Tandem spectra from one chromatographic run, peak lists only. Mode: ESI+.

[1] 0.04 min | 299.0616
71.911 14
73.047 21
84.878 15
91.058 24
167.961 15
220.219 26
220.242 57
228.036 15
268.996 28
283.028 27
285.029 100
299.061 91

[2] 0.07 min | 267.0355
73.047 94
91.058 100
100.068 10
218.008 62
229.000 26
247.012 13
252.983 26
265.019 20
267.032 23

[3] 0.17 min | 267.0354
73.048 97
89.908 10
91.058 100
217.995 19
218.021 68
229.001 43
252.984 22
265.018 30
267.033 25

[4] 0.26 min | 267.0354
73.047 100
82.971 9
90.036 10
91.058 87
229.001 30
252.983 30
265.020 14
267.033 21

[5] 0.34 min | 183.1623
51.941 4
56.943 8
57.071 9
72.938 16
74.097 100
83.930 5
84.938 6
88.933 2
90.948 7
96.938 11
97.969 7
98.985 3
102.949 26
113.964 67
114.948 15
118.943 4
119.951 4
120.959 6
130.943 5
131.951 2
131.974 31
132.959 29
137.964 7
139.982 2
140.951 3
141.959 11
148.977 2
149.962 2
155.975 75
159.946 8
159.969 16
177.957 39
178.956 2

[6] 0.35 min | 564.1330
74.097 100
216.996 50
303.335 11
549.516 6

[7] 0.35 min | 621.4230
74.097 100
147.185 7
183.162 49
185.160 14

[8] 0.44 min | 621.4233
74.097 100
85.036 3
97.938 3
147.186 11
150.044 3
183.162 58
185.160 15
217.242 28
303.336 8

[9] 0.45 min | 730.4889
74.097 100
129.088 3
147.185 14
174.178 3
183.162 93
185.143 3
185.160 19
209.899 3
248.833 3
292.227 6
560.751 3
566.961 3
596.645 3

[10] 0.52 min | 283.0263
186.060 5
187.063 6
190.989 11
191.989 4
200.973 9
218.984 100
219.985 18
232.015 19
241.999 3
259.966 5
260.010 14
262.959 2
268.978 3

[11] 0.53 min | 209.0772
140.056 6
158.066 51
162.994 22
168.050 7
176.077 31
180.960 3
186.011 3
186.061 100
204.072 22
209.078 2

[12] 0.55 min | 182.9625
86.993 3
98.978 8
105.004 3
113.964 2
116.989 19
126.973 4
134.999 55
144.983 13
153.009 33
154.967 2
160.082 4
162.994 100
172.978 10

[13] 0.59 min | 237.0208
58.954 3
68.982 2
80.948 22
82.945 13
99.980 3
100.025 3
117.991 18
119.988 7
128.019 9
135.896 2
136.001 21
137.998 11
162.993 8
172.978 8
182.995 9
185.955 6
190.989 100
192.986 5
212.949 13
213.951 63
214.004 7
218.983 6
220.981 4
231.921 8
231.961 6

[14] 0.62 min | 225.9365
73.093 4
80.948 4
86.993 9
88.990 4
100.025 7
102.023 5
105.003 8
110.009 10
112.007 7
122.058 6
128.019 61
129.020 6
130.017 37
146.030 23
148.027 9
161.940 9
179.950 8
182.957 6
184.910 8
192.986 8
202.921 100
202.967 5
220.931 89
220.982 15
225.936 29

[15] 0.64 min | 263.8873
64.016 100
80.948 20
82.945 5
107.080 4
108.906 4
153.890 4
218.921 13
218.948 10

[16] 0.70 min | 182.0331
58.954 13
99.980 26
102.022 2
117.991 92
136.001 100
141.007 6
159.017 12

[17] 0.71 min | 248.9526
80.948 10
82.945 16
96.922 39
110.009 9
112.006 5
128.019 56
129.020 5
130.016 27
146.030 22
148.027 11
166.899 6
184.911 6
202.921 100
211.953 9
220.931 78
225.937 52
238.943 7
243.948 26

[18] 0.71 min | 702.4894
80.948 100
82.945 28
96.922 8
138.907 6
189.900 4
196.866 5
292.784 16
294.783 6
434.423 4

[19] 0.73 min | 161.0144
60.951 13
101.977 20
119.988 77
133.065 4
137.998 100
143.004 2
156.009 4
161.014 5

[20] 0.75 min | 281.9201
59.002 5
64.016 100
80.948 14
82.945 6
164.921 7
201.931 6
241.798 6

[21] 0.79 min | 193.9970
72.938 5
74.097 9
78.985 3
82.014 36
91.024 5
96.996 12
100.025 100
109.035 2
113.964 17
118.035 49
131.975 11
149.060 3
158.981 3
170.980 4
176.110 3
179.981 41
181.996 3
188.992 15

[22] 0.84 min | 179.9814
82.014 34
100.025 100
118.035 52
121.089 5
156.965 3
162.090 4
163.061 3
174.976 5
179.981 34

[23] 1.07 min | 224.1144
56.030 2
102.949 2
110.097 3
128.019 4
132.958 2
137.964 2
138.055 2
150.091 2
152.070 3
155.975 13
156.983 3
162.091 3
164.921 2
177.957 9
178.086 5
178.104 1
181.072 3
188.071 2
188.107 2
200.923 5
200.972 8
206.081 7
206.117 4
206.152 2
209.091 69
218.934 3
218.983 2
224.111 100

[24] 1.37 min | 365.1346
96.045 4
114.092 9
183.080 5
185.096 4
195.081 4
227.071 4
228.159 12
245.186 19
255.065 5
267.154 100
283.098 5
285.166 51
301.075 5
301.114 6
307.113 8
319.088 4
319.131 6
336.221 4
347.080 6
347.121 13
347.164 5
365.131 27

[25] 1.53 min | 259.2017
55.055 2
69.071 10
79.055 4
82.066 3
83.050 4
95.049 3
96.081 7
97.065 4
101.060 9
102.091 2
110.060 4
110.096 4
111.044 3
112.076 3
114.092 100
115.076 4
128.107 33
129.054 5
130.087 3
131.119 4
132.102 9
139.040 2
143.084 2
157.101 3
171.080 2
185.096 6
187.077 2
214.143 2
219.904 5
224.129 2
228.160 36
241.088 2
241.156 6
241.191 9
242.136 3
259.204 55

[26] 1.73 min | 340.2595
69.071 18
74.097 5
79.055 5
96.081 66
97.065 4
113.108 26
114.092 100
115.076 4
131.117 2
209.165 68
210.149 2
221.110 3
226.192 8
227.175 48
228.160 7
248.092 2
276.088 3
294.097 3
322.091 5
322.131 2
322.249 38
340.258 88

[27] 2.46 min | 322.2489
69.071 11
74.097 3
96.081 38
97.065 2
113.108 38
114.092 54
208.181 3
209.165 100
226.191 12
304.121 2
322.247 80

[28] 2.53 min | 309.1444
89.060 11
119.085 16
124.076 17
131.085 12
138.091 16
143.085 16
145.101 15
147.080 15
157.101 11
159.080 13
161.060 17
161.096 18
163.075 13
171.080 14
173.096 19
175.075 23
175.111 17
176.107 12
189.090 18
201.091 12
203.070 18
203.106 11
217.084 26
219.959 15
221.129 25
231.101 12
245.081 12
245.118 11
246.112 15
263.094 23
263.135 24
264.123 24
291.093 22
291.132 39
292.117 18
309.143 100

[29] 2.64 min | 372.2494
69.071 14
74.097 33
79.055 6
82.065 9
96.081 64
97.065 4
100.076 22
110.060 6
111.044 5
112.076 4
113.107 5
114.092 100
128.070 4
128.108 11
132.102 4
154.086 4
195.149 41
206.118 5
222.159 4
223.144 14
223.180 4
224.127 7
227.175 6
241.155 68
241.184 5
242.138 9
242.174 14
259.201 12
291.086 6
309.096 5
319.202 3
337.091 5
354.237 8
354.279 4
355.221 41
372.248 54

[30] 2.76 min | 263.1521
93.070 3
105.070 3
114.092 25
118.042 100
119.085 3
121.065 2
129.070 2
131.086 3
133.101 2
143.085 3
145.101 4
147.080 4
147.117 2
157.076 3
157.101 3
159.080 3
161.059 2
161.096 4
171.081 3
171.117 3
173.096 4
175.073 3
175.088 2
175.112 4
189.090 5
199.075 3
203.069 2
203.106 3
214.099 2
217.084 7
217.122 4
219.228 5
245.083 3
245.120 2

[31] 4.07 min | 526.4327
74.097 2
83.086 3
100.112 37
111.044 2
114.092 2
128.071 4
139.087 4
182.154 9
209.165 32
210.149 31
226.191 11
227.175 3
228.160 3
326.280 7
336.228 10
435.333 35
453.343 100

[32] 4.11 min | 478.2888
74.097 10
114.092 3
460.278 100
478.288 27

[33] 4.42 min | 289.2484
57.071 10
74.097 100
114.092 35
216.159 3

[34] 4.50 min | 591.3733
74.097 5
119.085 4
219.250 20
297.343 4
324.114 4
571.554 4
573.362 100
591.374 43

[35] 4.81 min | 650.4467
74.097 13
97.962 3
100.967 4
220.224 13
303.330 5
419.065 4
650.447 100

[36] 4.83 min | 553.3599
69.071 3
74.097 2
96.081 5
113.107 4
114.092 100
132.102 4
209.165 5
227.175 8
228.159 25
245.186 8
308.198 2
340.260 6
341.243 14
358.270 5
535.345 2
553.358 4

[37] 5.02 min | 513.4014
69.070 3
74.097 12
96.081 4
114.092 100
129.090 2
130.086 4
146.118 3
197.164 3
198.149 2
209.165 3
225.160 3
226.144 17
227.175 4
228.159 4
242.175 9
243.170 15
259.201 3
338.245 6
339.227 12
354.275 2
356.253 9
372.285 3
422.297 2
440.312 31
485.371 2

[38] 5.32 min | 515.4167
74.097 2
96.081 4
113.108 3
114.092 100
115.076 3
132.102 4
197.165 4
198.148 2
209.165 5
226.191 2
227.175 10
228.159 36
245.186 12
310.249 2
311.232 3
340.259 8
341.243 25
358.270 9
424.316 7
442.328 22

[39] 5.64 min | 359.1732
69.071 3
74.097 3
96.081 4
101.060 3
111.044 3
114.092 100
118.042 23
144.021 12
169.102 2
214.099 83
224.129 3
242.139 3
341.175 2

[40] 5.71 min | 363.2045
57.071 4
69.071 5
74.097 4
93.070 3
95.086 3
107.086 5
113.060 3
114.092 100
131.086 3
133.102 3
145.101 3
148.052 11
149.037 3
157.101 4
166.063 26
171.117 3
185.132 3
187.111 3
197.165 3
215.108 3
219.034 4
225.127 3
229.123 3
243.139 3
253.158 3
257.117 3
261.135 5
262.120 44
271.133 4
271.168 3
279.147 27
299.127 3
299.164 5
317.175 3
327.159 3
345.172 3

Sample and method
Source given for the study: environmental samples
Instrument: Q Exactive
Study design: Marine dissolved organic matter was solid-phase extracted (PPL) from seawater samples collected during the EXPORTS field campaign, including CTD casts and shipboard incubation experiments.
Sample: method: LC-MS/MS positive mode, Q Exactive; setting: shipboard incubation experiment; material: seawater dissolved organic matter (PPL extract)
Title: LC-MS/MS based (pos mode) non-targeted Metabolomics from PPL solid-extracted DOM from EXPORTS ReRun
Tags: dom, EXPORTS, Marine Metabolomics
Accession: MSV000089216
